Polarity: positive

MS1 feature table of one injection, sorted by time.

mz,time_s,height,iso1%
434.379,828,5.0e1,-
528.416,828,5.9e1,-
439.404,828,3.6e1,-
420.361,829,4.2e1,-
576.556,829,3.5e1,-
513.434,829,4.4e1,-
790.581,830,7.0e1,43
143.965,830,6.4e1,-
534.503,830,4.9e1,-
791.598,830,4.8e1,-
411.372,830,4.1e1,-
141.000,831,6.7e1,-
528.425,831,6.2e1,-
556.445,831,5.7e1,-
504.452,831,4.0e1,-
158.968,831,5.3e1,21
659.515,831,5.2e1,-
506.477,831,4.2e1,-
427.401,831,3.9e1,-
496.464,832,5.9e1,-
451.406,832,5.0e1,-
398.376,832,3.8e1,-
566.565,832,3.7e1,-
590.556,832,3.7e1,-
604.570,832,3.7e1,-
560.521,832,3.4e1,-
482.420,832,8.1e1,-
408.362,832,5.4e1,-
427.392,832,4.6e1,-
113.969,832,4.6e1,-
498.413,832,4.3e1,-
592.571,832,3.7e1,52
460.391,832,3.6e1,-
141.987,833,7.7e1,-
512.412,833,4.6e1,-
542.446,833,4.4e1,-
746.560,833,1.0e2,48
474.417,834,4.1e1,-
182.970,834,1.4e2,-
536.517,834,5.4e1,-
475.408,834,3.6e1,-
439.404,835,4.2e1,-
580.582,835,3.5e1,-
615.478,835,6.6e1,-
398.383,835,4.2e1,-
566.571,835,3.4e1,-
790.592,836,8.0e1,42
512.416,836,6.0e1,-
542.436,836,4.9e1,50
546.511,836,3.5e1,-
659.513,836,5.7e1,-
434.381,836,5.0e1,-
534.503,836,4.9e1,-
115.969,836,4.4e1,-
380.333,836,4.0e1,-
446.374,836,3.7e1,-
142.997,836,3.7e1,-
463.419,837,4.4e1,-
156.996,837,3.5e1,-
143.968,837,7.2e1,-
476.427,837,5.9e1,-
548.524,837,4.7e1,-
502.435,837,3.7e1,-
424.388,838,1.1e2,-
426.411,838,5.8e1,-
703.545,838,5.1e1,-
425.397,838,4.4e1,-
588.537,838,3.6e1,-
672.524,838,3.4e1,-
615.491,838,5.9e1,-
423.367,838,5.1e1,-
518.468,838,4.2e1,-
144.988,838,3.8e1,-
411.372,838,3.8e1,-
658.510,839,1.5e2,-
335.282,839,4.8e1,-
576.555,839,4.5e1,-
427.396,839,3.9e1,-
196.000,839,3.7e1,-
490.442,839,4.7e1,-
510.503,839,4.4e1,-
421.352,839,4.4e1,-
580.573,839,3.8e1,-
366.324,839,3.4e1,-
578.556,840,5.8e1,-
564.549,840,5.0e1,-
584.484,840,4.5e1,-
702.536,840,1.2e2,-
154.976,840,5.5e1,-
578.564,840,5.1e1,-
243.895,840,4.2e1,-
143.963,841,6.9e1,-
508.485,841,5.5e1,-
538.531,841,5.2e1,-
540.457,841,4.8e1,-
540.562,841,3.4e1,-
703.536,842,5.5e1,-
479.431,842,3.6e1,-
510.492,842,4.8e1,-
394.351,842,4.8e1,-
477.421,842,4.7e1,-
445.333,842,3.6e1,-
616.458,842,3.6e1,-
145.958,842,3.4e1,-
422.377,843,7.9e1,-
440.426,843,7.3e1,-
480.460,843,5.9e1,-
460.390,843,4.9e1,-
497.398,843,3.5e1,-
508.480,843,5.7e1,-
588.547,843,4.4e1,-
377.330,843,3.5e1,-
561.516,843,3.5e1,-
576.541,844,5.3e1,60
284.919,844,3.8e1,-
412.396,844,6.2e1,-
140.999,844,5.8e1,-
498.403,844,4.9e1,-
580.584,844,3.9e1,-
478.440,845,6.9e1,-
141.989,845,6.7e1,-
508.489,845,5.8e1,-
606.599,845,5.2e1,-
558.489,845,4.1e1,-
470.468,845,3.6e1,28
313.913,845,3.5e1,-
141.001,845,7.7e1,-
398.383,845,4.7e1,-
834.613,845,4.2e1,-
716.554,845,3.9e1,40
425.400,845,3.8e1,-
491.441,845,3.6e1,-
149.029,845,3.4e1,-
436.396,846,9.5e1,-
492.457,846,6.9e1,-
540.442,846,5.2e1,-
659.506,846,4.6e1,-
462.413,846,7.3e1,-
488.424,846,6.8e1,-
534.501,846,6.7e1,-
434.375,846,5.7e1,-
518.476,846,4.5e1,-
592.578,846,4.2e1,-
440.356,847,5.7e1,-
335.277,847,5.0e1,-
678.259,847,4.2e1,-
549.520,847,4.1e1,-
479.438,847,4.0e1,-
377.329,847,3.6e1,-
614.486,847,1.5e2,-
484.394,847,8.4e1,-
608.608,847,4.5e1,-
149.956,847,3.7e1,-
453.422,848,7.1e1,-
574.525,848,4.9e1,-
446.382,848,4.3e1,-
445.345,848,3.6e1,-
540.454,848,5.4e1,-
441.425,848,4.5e1,-
563.536,848,3.8e1,-
144.986,848,3.7e1,-
548.515,849,7.4e1,-
790.586,849,6.3e1,-
527.436,849,6.1e1,-
504.456,849,5.2e1,-
512.425,849,5.1e1,-
463.415,849,4.5e1,-
620.606,849,3.9e1,-
158.966,849,3.8e1,-
632.596,849,3.5e1,-
450.412,849,1.2e2,-
141.964,849,5.4e1,-
468.451,849,5.2e1,-
475.409,849,4.0e1,-
482.418,850,1.3e2,-
571.467,850,6.4e1,-
524.517,850,5.7e1,-
453.417,850,5.7e1,-
590.552,850,5.6e1,-
594.588,850,5.0e1,-
428.424,850,4.6e1,-
500.420,850,3.8e1,-
241.893,850,3.6e1,-
521.494,850,3.6e1,-
661.228,850,1.0e2,45
498.407,850,6.3e1,-
540.449,850,5.2e1,-
437.391,850,4.7e1,-
411.376,850,3.8e1,-
662.226,850,3.6e1,-
391.295,850,3.4e1,-
522.498,851,7.0e1,-
574.533,851,5.8e1,-
474.413,851,5.5e1,-
678.252,851,4.6e1,42
509.487,851,3.8e1,-
513.433,851,3.5e1,-
480.452,851,7.7e1,-
534.496,851,6.7e1,-
408.362,851,6.7e1,-
